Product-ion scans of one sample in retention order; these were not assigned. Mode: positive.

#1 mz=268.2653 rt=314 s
strong (>30%): 268.2618
medium (5-30%): 163.0055 176.9828 177.0067 195.0153 211.2009 224.0405 229.2264 233.1296 238.2617 239.2586 245.0932 250.2572 251.1998 252.2102 252.2544 260.1475 266.1422

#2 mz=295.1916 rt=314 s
strong (>30%): 91.0811 110.1094 131.0030 155.1424 160.1319 161.1282 233.2329 241.1617 241.8266 255.0658 293.2374
medium (5-30%): 142.1217 163.1123 190.1273 251.2345 259.2015 275.1683 293.1845

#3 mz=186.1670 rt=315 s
strong (>30%): 186.1666
medium (5-30%): 114.0916 128.1037 128.9633 142.1194 143.9592 156.1330 157.1467 163.1148
weak (<5%): 150.0294

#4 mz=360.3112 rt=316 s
strong (>30%): 360.3137
medium (5-30%): 98.9770 107.0467 137.8647 153.0943 181.0888 193.9857 204.9603 207.1055 238.9940 241.2170 242.2136 247.1069 263.1703 268.2665 269.2681 299.6808 334.1641

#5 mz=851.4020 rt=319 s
strong (>30%): 437.1925 438.1996
medium (5-30%): 158.8854 221.1487 249.1137 268.2588 286.2745 300.2910 318.3024 394.3001 409.2219 442.3839 479.2962 589.1330 591.1054 635.3275 699.2759 843.4588

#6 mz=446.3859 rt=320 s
strong (>30%): 444.3670
medium (5-30%): 163.1886 169.0855 211.1316 243.9295 255.2353 265.1790 267.2669 271.0509 273.1452 329.1664 339.9441 340.3332 349.1716 354.7419 395.1224 415.7371 444.1939

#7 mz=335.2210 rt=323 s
strong (>30%): 335.2198
medium (5-30%): 91.0527 135.0381 161.0198 202.1242 221.1163 237.1581 274.0276 289.1541 289.9329 296.1192 316.1624 316.2049 332.2101 333.1575 333.2120 333.2665 333.3246

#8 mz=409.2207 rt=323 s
strong (>30%): 407.2390 409.2217
medium (5-30%): 125.1011 127.1080 175.1056 195.0350 245.1340 333.2447 343.1330 345.1635 353.1846 364.1442 366.2092 381.0257 383.6835 393.2302 393.2810 401.1903

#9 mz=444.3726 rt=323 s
strong (>30%): 99.0445 229.1091 310.2386 344.3247 370.2137 399.3509 407.3012 414.1848 444.3768
medium (5-30%): 147.1163 175.1372 215.0740 241.1805 272.0152 368.1578 378.6980 431.2211 441.3425

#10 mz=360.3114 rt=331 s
strong (>30%): 360.3107
medium (5-30%): 102.9523 112.0033 114.0917 132.1031 152.1210 154.0810 197.0160 239.1666 250.0817 313.1266 326.3061 343.2486 343.3026 344.2694 352.1867 356.7691 358.1499

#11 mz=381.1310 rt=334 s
strong (>30%): 147.9357 167.0783 203.1837 209.1499 210.9236 213.0823 262.2577 277.1727 291.2083 300.8052 319.2164 339.1742 342.1457 363.2774 366.2510 379.1401 379.2491 381.1318

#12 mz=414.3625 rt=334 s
strong (>30%): 91.0564 105.0639 119.0853 147.0608 181.0541 184.0737 189.0506 195.0294 223.2104 231.8403 275.2016 330.1675 332.1520 355.2632 359.1276 389.2270 406.2083 414.3598

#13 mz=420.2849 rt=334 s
strong (>30%): 228.9977 229.0549 236.9037 255.2289 267.0588 276.1598 280.0360 285.1276 323.1931 337.7537 363.6658 378.1410 398.1308 400.2740 415.1127 418.2769 418.3473 420.2798

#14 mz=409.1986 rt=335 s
strong (>30%): 409.1994
medium (5-30%): 124.0793 183.0303 192.8842 201.9317 203.1042 227.1702 234.2097 243.0693 257.0403 275.0992 301.0260 348.3243 361.3846 366.1557 391.1727 393.3523 395.1384

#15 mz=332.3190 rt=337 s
strong (>30%): 296.2983 332.3147
medium (5-30%): 96.0549 102.0898 104.1348 109.1032 124.0682 139.1130 149.0609 198.0032 203.0616 233.2178 242.2478 258.2701 279.2605 294.1395 313.9439 316.1870

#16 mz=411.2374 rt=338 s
strong (>30%): 411.2335
medium (5-30%): 94.9426 209.0463 222.1117 268.0289 293.1780 321.1465 322.1351 325.2644 352.1344 355.1733 355.2220 360.6966 365.2349 373.1846 374.2041 409.3148 409.3792

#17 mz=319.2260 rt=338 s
strong (>30%): 107.0118 182.2370 191.1910 259.1729 280.1227 299.1680 303.1603 316.3217 317.3240 319.2250
medium (5-30%): 260.2859 263.1350 288.0823 293.0996 303.1915 317.1185

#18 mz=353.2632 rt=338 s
strong (>30%): 150.9769 189.0972 247.2980 261.2138 262.9833 268.9583 274.1528 287.9269 293.2019 293.3041 311.1315 313.1850 314.1769 315.1794 319.1809 326.1875 333.1975 351.3511

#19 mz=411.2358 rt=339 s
strong (>30%): 411.2323
medium (5-30%): 116.0708 223.1185 230.2554 244.9379 275.1622 293.7476 301.2094 343.1326 344.1514 353.0053 362.4224 378.1452 389.2077 396.3265 409.1763 409.2689 409.6573

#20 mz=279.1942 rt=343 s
strong (>30%): 95.0047 175.0662 199.1448 201.1663 222.1890 237.1061 279.1940
medium (5-30%): 129.0539 277.1630

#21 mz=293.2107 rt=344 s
strong (>30%): 102.0275 143.1320 151.1125 152.1136 158.1214 160.1326 160.1624 163.1175 177.1286 208.1294 209.1154 210.1238 223.1362 224.1391 227.0684 236.1386 274.1759 275.1970

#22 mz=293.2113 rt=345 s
strong (>30%): 140.1100 143.1033 149.9539 151.1105 160.1345 214.0419 222.9844 263.1413 293.2147
medium (5-30%): 115.0566 135.1143 149.0949 165.1341 245.0653 248.2156 273.2078 277.1859 291.2523

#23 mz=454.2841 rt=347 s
strong (>30%): 251.1590 255.2286 281.1794 387.1957 395.1502 454.2842
medium (5-30%): 107.0900 119.0830 138.9206 143.0771 159.0585 164.1331 182.0542 294.2112 309.1353 322.2599 374.3155 452.2426

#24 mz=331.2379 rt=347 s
strong (>30%): 271.2010 272.2074
medium (5-30%): 91.0640 128.9860 176.0654 202.8972 212.8586 240.9332 244.2093 259.1984 271.2475 273.2012 278.1177 288.0990 294.1737 294.2419 313.2778 329.4048

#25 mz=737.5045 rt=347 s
strong (>30%): 177.0914 184.0872 189.1628 430.2543 735.4587 737.4939
medium (5-30%): 111.0428 211.0565 255.0945 269.1213 276.2689 347.0515 415.2260 447.8041 597.2904 667.7487 724.9141 735.4112

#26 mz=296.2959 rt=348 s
strong (>30%): 95.0947 110.1221 117.0892 129.8735 142.1290 151.1162 160.1397 193.0031 223.1272 231.1892 235.0511 249.1541 251.1054 254.9993 257.2409 266.1750 269.1638 294.2352

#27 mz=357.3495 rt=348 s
strong (>30%): 109.1074 137.0948 142.0649 177.0994 255.2314 282.2806 295.1952 319.1274 337.1870 338.3351 346.2216 355.2845 357.3448
medium (5-30%): 91.9931 133.0634 298.7172 318.2144 320.3017

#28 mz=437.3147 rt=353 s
strong (>30%): 227.1405 253.1881 345.1415 435.2413 435.2809 437.3109
medium (5-30%): 119.0462 123.0419 168.1089 171.0766 243.0406 297.1990 334.2301 344.1735 371.1637 377.2323 427.2426 435.3388

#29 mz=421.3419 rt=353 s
strong (>30%): 421.3403
medium (5-30%): 296.2946 318.2759
weak (<5%): 130.1299 185.2176 188.7907 198.1769 211.0739 238.8188 249.0786 295.2054 297.3017 299.1162 322.2457 364.3383 364.4061 418.8172 419.2682

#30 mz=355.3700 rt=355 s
strong (>30%): 269.2453 293.2087 295.2157 296.2953 313.1857 355.3665
medium (5-30%): 83.9212 99.0840 235.0877 244.7445 271.1984 301.7619 303.3196 310.1894 311.1193 314.1873 330.0336 353.2616

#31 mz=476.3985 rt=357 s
strong (>30%): 113.0715 137.1553 227.2002 273.9781 283.1617 283.2622 369.1378 375.1245 392.1566 410.1611 428.1765 473.2810
medium (5-30%): 110.1095 185.1196 199.1137 370.1382 388.1635 423.1427

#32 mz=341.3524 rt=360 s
strong (>30%): 341.3521
medium (5-30%): 153.0870 193.0804 195.1432 277.1725 296.2953 297.2957 323.1357
weak (<5%): 109.0990 114.0916 118.0710 240.2294 283.7580 288.1598 296.1875 336.9383 339.2326 339.2693

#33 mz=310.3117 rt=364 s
strong (>30%): 158.1089 310.3116
medium (5-30%): 110.1096 167.1453 206.8996 219.1470 221.0276 233.1087 239.2436 250.1195 263.2029 280.3063 284.2849 291.1915 292.2928 292.3200 293.2019 305.7056

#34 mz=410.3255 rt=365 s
strong (>30%): 410.3235
medium (5-30%): 132.1045 195.0323 209.0780 222.7589 265.2603 283.1486 295.2740 310.3118 311.1262 328.2034 351.2202 357.7170 368.8188 371.0081 392.1537 393.2856 402.7066

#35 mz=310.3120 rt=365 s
strong (>30%): 229.2116 310.3145
medium (5-30%): 111.1184 156.8876 185.0282 219.2148 241.0106 246.1977 257.1203 258.2064 263.1384 280.3027 291.1881 292.2962 293.1713 293.2156

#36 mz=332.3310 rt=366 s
strong (>30%): 115.0502 119.0863 135.1190 139.1247 185.0253 222.8774 258.2509 271.1295 312.3053 313.1869 332.3321
medium (5-30%): 206.8479 213.2507 231.7401 273.1091 282.3050 289.1640

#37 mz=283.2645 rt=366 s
strong (>30%): 283.2619
medium (5-30%): 93.0613 115.9892 139.1107 153.1338 158.1187 212.1246 222.0108 224.1389 225.2277 227.2572 244.9967 245.2335 255.9662 265.1952 281.1783
weak (<5%): 257.2604

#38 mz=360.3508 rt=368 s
strong (>30%): 360.3462
medium (5-30%): 151.0696 187.0773 247.0412 247.1725 254.8211 270.9165 273.0004 283.2654 294.3169 298.2218 299.1539 300.7083 331.1732 340.3587 342.3355 344.1693 358.3315

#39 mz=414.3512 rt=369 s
strong (>30%): 310.3118 414.3516
medium (5-30%): 109.1020 130.0800 181.0487 189.0533 213.1055 282.2817 283.2756 295.2589 296.2659 311.3151 359.8012 373.1691 380.3305 395.2650 397.2921 412.2630

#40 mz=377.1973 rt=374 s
strong (>30%): 297.2410
medium (5-30%): 85.9404 192.8593 205.1741 209.0548 233.1237 237.1917 248.0056 261.0794 269.2160 283.2589 295.7836 298.2361 306.7466 317.1706 375.2518 375.3530 377.1934

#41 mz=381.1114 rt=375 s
strong (>30%): 121.1003 170.7900 193.0417 193.0860 209.0548 233.2209 251.1748 263.1058 265.2244 281.9711 299.2401 309.0933 320.2589 326.1801 340.3149 340.7005 349.2126 379.2909

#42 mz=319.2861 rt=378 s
strong (>30%): 107.0838 133.0840 135.1120 147.9961 148.1777 151.0929 160.1370 162.8861 169.1915 245.0589 300.2805 317.2209
medium (5-30%): 151.1259 171.1151 275.1518

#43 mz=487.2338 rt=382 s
strong (>30%): 487.2316
medium (5-30%): 175.1451 217.1394 258.9913 283.2616 293.0486 297.0411 348.2279 364.9459 370.7628 381.8380 383.1615 383.2821 401.2740 406.1671 411.2739 445.2014 485.3021

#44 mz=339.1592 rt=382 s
strong (>30%): 339.1572
medium (5-30%): 103.0735 130.9963 142.9433 171.0216 189.1601 195.1017 276.0706 277.1032 296.1740 299.1651 306.3043 307.2977 323.2218 324.3282 337.1047 337.2054
weak (<5%): 283.2556

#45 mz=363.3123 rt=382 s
strong (>30%): 184.0738 195.1187 197.1278 203.1412 250.0754 253.1373 254.8691 285.2083 316.3111 317.9093 361.1707 363.3141
medium (5-30%): 135.1144 285.1713 323.2075 349.3522 353.6934

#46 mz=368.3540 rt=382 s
strong (>30%): 327.1975 368.3488
medium (5-30%): 91.0537 104.0598 125.0922 147.1188 166.8289 193.0695 201.0364 231.0501 283.2623 299.2231 309.1984 325.1711 328.2079 345.2166 349.2053 366.1418

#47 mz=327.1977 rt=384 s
strong (>30%): 141.0871 159.0110 172.0147 187.1457 203.0845 215.0595 239.1298 257.0724 265.2571 267.2607 280.1595 285.2820 289.1612 309.1846 310.3145 315.9892 325.2287 325.3180

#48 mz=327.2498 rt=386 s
strong (>30%): 135.0437 327.2520
medium (5-30%): 105.0670 109.9509 125.1300 159.0084 161.0905 171.0059 174.1220 185.0253 217.2009 225.1949 282.3152 285.1511 306.1683 310.1719 325.1853 325.3290

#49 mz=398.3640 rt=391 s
strong (>30%): 398.3629
medium (5-30%): 296.2927 309.2784 310.2794
weak (<5%): 95.0900 171.1154 179.8593 201.0958 215.0946 221.0898 233.1726 257.8293 263.1385 338.3247 364.3609 377.4180 380.0593 391.8426

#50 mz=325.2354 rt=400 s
strong (>30%): 325.2367
medium (5-30%): 106.9604 173.1336 174.9478 175.1189 201.1833 233.0663 257.7398 265.2604 284.1240 284.2682 286.2816 289.1137 295.0314 315.2892 323.2458
weak (<5%): 210.9585 322.7107

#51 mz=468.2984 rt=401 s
strong (>30%): 276.1535 380.3581 385.1899 394.2058 427.4525 451.3534 457.3047 465.3091 468.2950
medium (5-30%): 205.9219 237.1827 270.3113 301.9006 311.3124 312.3209 321.1360 450.2253 465.8288

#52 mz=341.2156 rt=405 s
strong (>30%): 91.8653 95.0822 106.0855 135.0039 137.0016 150.9696 171.0086 195.0990 214.0101 226.1338 243.1998 283.2624 297.0515 318.1898 323.1933 326.3095 339.2880 341.2113

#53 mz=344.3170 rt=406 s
strong (>30%): 301.2198 333.2086 342.2694 344.3166
medium (5-30%): 106.0908 159.0211 228.0803 247.0166 283.2646 299.1992 305.2501 329.2500 342.2013 342.2449 342.2597 342.3301 342.3964

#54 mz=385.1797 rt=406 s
strong (>30%): 385.1777
medium (5-30%): 134.0917 198.0427 221.1372 228.9919 237.9557 252.1222 282.0113 291.0321 297.2781 324.3178 341.2144 343.2181 360.2350 361.2413 383.1422 383.1830 383.3643

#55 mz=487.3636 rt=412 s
strong (>30%): 487.3586
medium (5-30%): 115.0717 130.0892 131.0853 133.0842 150.1028 157.0747 188.1080 193.1056 210.1153 280.1729 315.1868 318.2112 331.2390 424.2370 453.2834 485.3759 485.7885

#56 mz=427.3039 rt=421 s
strong (>30%): 427.3004
medium (5-30%): 145.0167 145.0551 146.0611 223.0649 240.2019 308.9851 311.2939 324.3232 324.3607 352.0524 387.2391 425.2127
weak (<5%): 127.1551 169.0960 199.1532 288.2074 372.1475

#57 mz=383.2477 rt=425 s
strong (>30%): 107.0702 187.0256 229.1636 260.9672 303.2835 304.2912 333.9174 350.3438 362.6953 383.2448
medium (5-30%): 80.0955 108.0727 140.0822 237.1249 273.0536 318.2255 345.2674 359.2018

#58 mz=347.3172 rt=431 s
strong (>30%): 107.0756 126.0891 133.0896 151.0968 152.1061 184.8575 291.1471 333.3037
medium (5-30%): 125.1322 134.9363 141.1649 199.0575 289.2791 290.1903 333.3499
weak (<5%): 171.0814

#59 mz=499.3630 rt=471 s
strong (>30%): 499.3597
medium (5-30%): 121.0675 159.0787 184.8874 213.1259 229.0790 233.1785 258.0496 266.7110 303.1360 303.2054 309.2789 321.3324 381.2666 428.3413 472.4633 496.3323 497.3420

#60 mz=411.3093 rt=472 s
strong (>30%): 411.3082
medium (5-30%): 409.3001
weak (<5%): 107.0880 111.0576 125.0567 136.9341 143.9212 147.1188 195.1462 217.0720 240.1278 244.9035 291.0081 294.9151 353.2632 371.2343 377.3366 383.3246

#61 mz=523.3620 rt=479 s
strong (>30%): 523.3605
medium (5-30%): 521.3423
weak (<5%): 91.0490 99.0148 161.1311 235.1673 270.3226 274.0377 325.0960 367.3757 373.3041 454.4706 462.8881 481.1634 497.3529 516.7648 521.4908 521.5525

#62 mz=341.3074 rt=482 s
strong (>30%): 341.3045
medium (5-30%): 95.0317 129.0967 134.8739 141.1626 151.1431 161.0197 182.1509 193.1883 208.7988 229.2114 250.2483 268.2808 285.2787 304.2907 324.3209 337.8376 339.2792

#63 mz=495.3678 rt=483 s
strong (>30%): 495.3644
medium (5-30%): 123.1081 135.0027 153.0575 156.9972 177.1100 190.0452 270.3143 362.9071 379.2602 381.2871 441.7982 486.3102 492.3172 493.3042 493.5385 493.7755 493.8082

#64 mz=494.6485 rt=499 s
strong (>30%): 136.1181 147.1213 242.2854 283.1689 296.2497 332.1670 352.2805 353.3084 370.2575 392.2643 431.2298 433.2406 483.5893 484.3417 488.0063 491.3399 492.5439 492.9938

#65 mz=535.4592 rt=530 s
strong (>30%): 133.0875 177.1113 255.2639 257.1751 267.0032 283.1796 296.2604 297.3130 311.3025 319.2137 401.9412 404.3026 447.3888 447.4319 532.4183 532.8494 533.3810 535.4554

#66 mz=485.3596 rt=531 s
strong (>30%): 485.3593
weak (<5%): 101.0592 216.1177 267.1571 313.2893 315.0036 315.1802 352.8938 381.0927 389.1887 425.3533 426.3266 448.2773 466.8019 469.3680 483.2617 483.3846 483.5899

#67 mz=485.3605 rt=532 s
strong (>30%): 485.3606
weak (<5%): 135.0013 175.8018 180.0276 311.8395 343.7088 347.3266 350.8329 381.2982 381.3799 397.3734 409.1866 414.2381 460.8313 482.2513 482.3911 483.3708 483.5412

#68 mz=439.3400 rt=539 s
strong (>30%): 439.3390
medium (5-30%): 437.2402
weak (<5%): 108.9104 121.8509 132.9859 290.2321 307.2708 327.7899 347.1343 354.0202 359.7119 367.8230 393.3380 393.9934 400.3948 410.2144 425.3947 437.4657

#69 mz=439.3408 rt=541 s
strong (>30%): 439.3405
medium (5-30%): 135.1218 164.0063 209.9947 232.7965 258.7766 300.6923 314.9977 375.1451 378.2274 385.3979 436.4077 436.4909 437.2426 437.2749 437.3686
weak (<5%): 243.9366 404.4748

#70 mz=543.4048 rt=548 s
strong (>30%): 543.4012
medium (5-30%): 270.9786 271.9731 406.9517
weak (<5%): 176.1504 338.0142 362.6958 372.2864 381.4073 385.3468 430.9287 451.3879 460.1867 491.2610 514.3029 525.4149 541.3491 541.4880

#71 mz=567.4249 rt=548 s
strong (>30%): 430.9187 567.4189
medium (5-30%): 106.9812 151.9741 167.0221 232.1742 293.9936 304.9759 317.0094 359.0288 362.9679 386.0737 404.9909 419.6510 431.0443 437.6763 465.3325 497.3936

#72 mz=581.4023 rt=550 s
strong (>30%): 482.3562 521.3853 578.5913 581.3992
medium (5-30%): 173.1390 298.3532 315.1906 322.6751 376.8232 377.0356 447.9008 481.3433 483.3576 493.3669 539.1146 562.6970 579.3429 579.5898

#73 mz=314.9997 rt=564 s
strong (>30%): 135.0024 136.9854 170.1147 180.0329 208.0607 247.0166 253.9488 305.8032 312.3689 313.2127 313.3593

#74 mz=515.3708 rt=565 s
strong (>30%): 270.9864 309.9914 512.4020 515.3693
medium (5-30%): 135.0060 195.9927 235.1249 294.9294 311.0180 314.0224 319.9927 407.3171 430.9204 493.1596 512.8146 513.2474 513.2991 513.4069

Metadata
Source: Homo sapiens
Instrument: maXis
Clinical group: healthy
Material: skin swab
Method: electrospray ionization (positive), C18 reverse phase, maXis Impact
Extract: ethanol-water (1:1)
Title: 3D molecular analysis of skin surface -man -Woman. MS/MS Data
